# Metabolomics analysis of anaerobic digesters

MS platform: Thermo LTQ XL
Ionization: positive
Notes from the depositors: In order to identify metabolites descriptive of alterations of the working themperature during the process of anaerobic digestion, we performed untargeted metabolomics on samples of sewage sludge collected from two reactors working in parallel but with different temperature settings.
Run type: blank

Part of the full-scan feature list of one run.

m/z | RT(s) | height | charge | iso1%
130.058 | 1196 | 7.9e3 | - | -
195.122 | 1196 | 6.5e3 | - | -
109.075 | 1196 | 5.5e3 | - | -
158.996 | 1197 | 7.2e4 | - | -
146.099 | 1197 | 1.5e4 | - | -
98.975 | 1197 | 1.2e4 | - | -
354.941 | 1197 | 1.1e4 | - | -
277.104 | 1197 | 7.5e3 | - | -
124.095 | 1197 | 1.4e4 | - | -
213.934 | 1197 | 9.7e3 | - | -
141.005 | 1197 | 9.5e3 | - | -
480.279 | 1197 | 8.8e3 | - | -
268.097 | 1198 | 2.7e4 | - | -
207.159 | 1198 | 7.0e3 | - | -
138.938 | 1199 | 8.2e3 | - | -
503.375 | 1199 | 6.1e3 | - | -
95.060 | 1199 | 5.6e3 | - | -
325.072 | 1200 | 1.8e4 | - | -
181.978 | 1200 | 9.7e3 | - | -
330.336 | 1200 | 7.9e3 | - | -
183.047 | 1201 | 1.6e4 | - | -
463.305 | 1201 | 6.2e3 | - | -
198.950 | 1203 | 5.3e3 | - | -
164.099 | 1204 | 1.3e4 | - | -
286.118 | 1205 | 3.4e4 | - | -
286.121 | 1205 | 1.9e4 | - | -
77.071 | 1205 | 1.6e4 | - | -
81.044 | 1205 | 7.9e3 | - | -
81.987 | 1206 | 3.6e4 | - | -
200.027 | 1206 | 9.3e3 | - | -
274.273 | 1206 | 8.0e3 | - | -
100.112 | 1206 | 7.6e3 | - | -
109.076 | 1206 | 7.5e3 | - | -
365.157 | 1206 | 6.0e3 | - | -
194.574 | 1206 | 5.4e3 | - | -
165.109 | 1207 | 3.3e5 | - | -
88.075 | 1207 | 9.0e4 | - | -
308.095 | 1207 | 2.9e4 | - | -
326.068 | 1207 | 2.2e4 | - | -
167.110 | 1207 | 1.2e4 | - | -
256.939 | 1207 | 1.1e4 | - | -
163.132 | 1207 | 6.1e3 | - | -
118.086 | 1208 | 2.3e4 | - | -
268.096 | 1208 | 1.6e4 | - | -
267.172 | 1208 | 8.3e3 | - | -
294.929 | 1208 | 7.8e3 | - | -
378.321 | 1208 | 7.3e3 | - | -
139.991 | 1209 | 7.5e3 | - | -
391.224 | 1209 | 7.5e3 | - | -
56.049 | 1209 | 6.6e3 | - | -
97.076 | 1209 | 5.6e3 | - | -
199.180 | 1210 | 1.1e4 | - | -
372.347 | 1210 | 9.3e3 | - | -
164.125 | 1212 | 1.1e4 | - | -
164.095 | 1212 | 1.1e4 | - | -
61.047 | 1212 | 7.8e3 | - | -
411.321 | 1212 | 7.5e3 | - | -
164.098 | 1213 | 1.2e4 | - | -
330.336 | 1214 | 7.5e3 | - | -
164.126 | 1215 | 1.1e4 | - | -
567.328 | 1215 | 9.2e3 | - | -
247.209 | 1215 | 6.1e3 | - | -
213.934 | 1217 | 9.8e3 | - | -
200.018 | 1217 | 7.5e3 | - | -
370.331 | 1217 | 7.2e3 | - | -
237.978 | 1217 | 6.1e3 | - | -
164.085 | 1219 | 8.2e3 | - | -
139.989 | 1219 | 6.5e3 | - | -
415.323 | 1219 | 5.9e3 | - | -
288.117 | 1220 | 1.5e4 | - | -
193.143 | 1220 | 8.5e3 | - | -
268.097 | 1221 | 2.2e4 | - | -
60.057 | 1221 | 1.4e4 | - | -
104.107 | 1221 | 9.6e3 | - | -
274.273 | 1221 | 8.8e3 | - | -
164.088 | 1221 | 7.4e3 | - | -
112.895 | 1222 | 2.4e4 | - | -
98.975 | 1222 | 1.3e4 | - | -
165.109 | 1223 | 3.2e5 | - | -
164.099 | 1223 | 1.8e4 | - | -
114.091 | 1223 | 1.5e4 | - | -
326.067 | 1223 | 1.4e4 | - | -
243.287 | 1223 | 9.7e3 | - | -
294.929 | 1223 | 8.2e3 | - | -
465.732 | 1223 | 5.6e3 | - | -
192.141 | 1224 | 5.5e4 | - | -
138.938 | 1224 | 9.9e3 | - | -
64.015 | 1224 | 1.1e5 | - | -
208.990 | 1224 | 1.4e4 | - | -
321.131 | 1225 | 9.2e3 | - | -
406.202 | 1225 | 8.1e3 | - | -
109.076 | 1225 | 6.6e3 | - | -
222.152 | 1225 | 5.6e3 | - | -
181.028 | 1226 | 2.3e5 | - | -
146.094 | 1226 | 2.1e4 | - | -
325.069 | 1226 | 1.2e4 | - | -
124.086 | 1226 | 1.1e4 | - | -
166.116 | 1226 | 9.4e3 | - | -
153.090 | 1226 | 8.2e3 | - | -
164.090 | 1226 | 8.1e3 | - | -
130.058 | 1226 | 7.5e3 | - | -
114.893 | 1226 | 7.3e3 | - | -
56.049 | 1226 | 5.8e3 | - | -
184.045 | 1227 | 5.0e3 | - | -
164.140 | 1230 | 7.2e3 | - | -
459.350 | 1230 | 5.5e3 | - | -
117.114 | 1231 | 9.1e3 | - | -
391.224 | 1231 | 7.1e3 | - | -
195.122 | 1231 | 6.6e3 | - | -
286.107 | 1232 | 1.3e4 | - | -
480.280 | 1233 | 8.7e3 | - | -
164.095 | 1233 | 8.1e3 | - | -
165.109 | 1234 | 2.9e5 | - | -
140.001 | 1234 | 1.8e5 | - | -
61.047 | 1234 | 9.1e3 | - | -
164.122 | 1234 | 8.9e3 | - | -
176.139 | 1235 | 1.6e4 | - | -
104.107 | 1235 | 8.9e3 | - | -
287.116 | 1236 | 1.2e5 | - | -
81.987 | 1236 | 3.0e4 | - | -
194.117 | 1236 | 1.1e4 | - | -
95.024 | 1236 | 6.1e3 | - | -
181.028 | 1237 | 2.2e5 | - | -
114.091 | 1237 | 1.8e4 | - | -
463.302 | 1237 | 1.2e4 | - | -
378.321 | 1237 | 6.3e3 | - | -
141.005 | 1237 | 5.9e3 | - | -
124.086 | 1238 | 9.7e3 | - | -
111.092 | 1238 | 5.1e3 | - | -
302.305 | 1241 | 1.2e4 | - | -
66.149 | 1241 | 9.9e3 | - | -
286.123 | 1242 | 1.1e4 | - | -
241.049 | 1242 | 1.1e4 | - | -
370.331 | 1242 | 7.8e3 | - | -
59.065 | 1242 | 7.1e3 | - | -
194.574 | 1242 | 6.9e3 | - | -
79.029 | 1242 | 5.6e3 | - | -
150.094 | 1242 | 1.5e4 | - | -
164.093 | 1242 | 9.7e3 | - | -
130.058 | 1242 | 7.0e3 | - | -
165.109 | 1243 | 3.2e5 | - | -
74.096 | 1243 | 1.3e5 | - | -
164.126 | 1243 | 8.2e3 | - | -
237.978 | 1243 | 7.6e3 | - | -
155.154 | 1244 | 9.9e3 | - | -
164.095 | 1244 | 9.6e3 | - | -
207.159 | 1244 | 8.3e3 | - | -
449.217 | 1244 | 7.2e3 | - | -
95.024 | 1244 | 6.1e3 | - | -
181.978 | 1245 | 5.7e3 | - | -
140.001 | 1246 | 1.6e5 | - | -
164.114 | 1246 | 6.0e4 | - | -
164.118 | 1246 | 2.4e4 | - | -
192.141 | 1247 | 5.9e4 | - | -
459.350 | 1247 | 7.0e3 | - | -
326.067 | 1248 | 1.4e4 | - | -
503.377 | 1248 | 8.6e3 | - | -
223.005 | 1248 | 7.3e3 | - | -
146.093 | 1249 | 2.3e4 | - | -
117.113 | 1250 | 1.2e4 | - | -
218.996 | 1250 | 8.4e3 | - | -
168.122 | 1250 | 5.8e3 | - | -
193.144 | 1251 | 8.0e3 | - | -
164.085 | 1251 | 6.9e3 | - | -
286.098 | 1251 | 6.5e3 | - | -
269.100 | 1251 | 9.2e3 | - | -
80.993 | 1251 | 5.3e3 | - | -
112.895 | 1252 | 1.8e4 | - | -
130.058 | 1252 | 4.9e3 | - | -
81.987 | 1253 | 2.6e4 | - | -
164.079 | 1253 | 1.6e4 | - | -
354.941 | 1254 | 8.2e3 | - | -
141.005 | 1254 | 6.8e3 | - | -
399.999 | 1255 | 1.0e4 | - | -
167.109 | 1255 | 1.0e4 | - | -
131.162 | 1255 | 1.0e4 | - | -
59.066 | 1255 | 7.0e3 | - | -
138.938 | 1255 | 6.4e3 | - | -
326.066 | 1256 | 1.5e4 | - | -
288.115 | 1256 | 1.4e4 | - | -
411.321 | 1256 | 1.2e4 | - | -
98.975 | 1256 | 9.5e3 | - | -
153.090 | 1256 | 8.7e3 | - | -
158.985 | 1256 | 7.8e3 | - | -
95.060 | 1256 | 7.6e3 | - | -
77.004 | 1256 | 7.2e3 | - | -
274.274 | 1256 | 6.7e3 | - | -
465.731 | 1256 | 6.3e3 | - | -
165.109 | 1257 | 3.1e5 | - | -
406.202 | 1257 | 9.3e3 | - | -
372.347 | 1257 | 8.6e3 | - | -
164.131 | 1258 | 8.7e3 | - | -
204.141 | 1259 | 1.3e4 | - | -
286.123 | 1259 | 1.0e4 | - | -
166.114 | 1260 | 2.0e4 | - | -
206.991 | 1260 | 1.8e4 | - | -
164.091 | 1261 | 7.3e3 | - | -
118.086 | 1262 | 3.9e4 | - | -
170.128 | 1262 | 2.2e4 | - | -
391.283 | 1262 | 1.5e4 | - | -
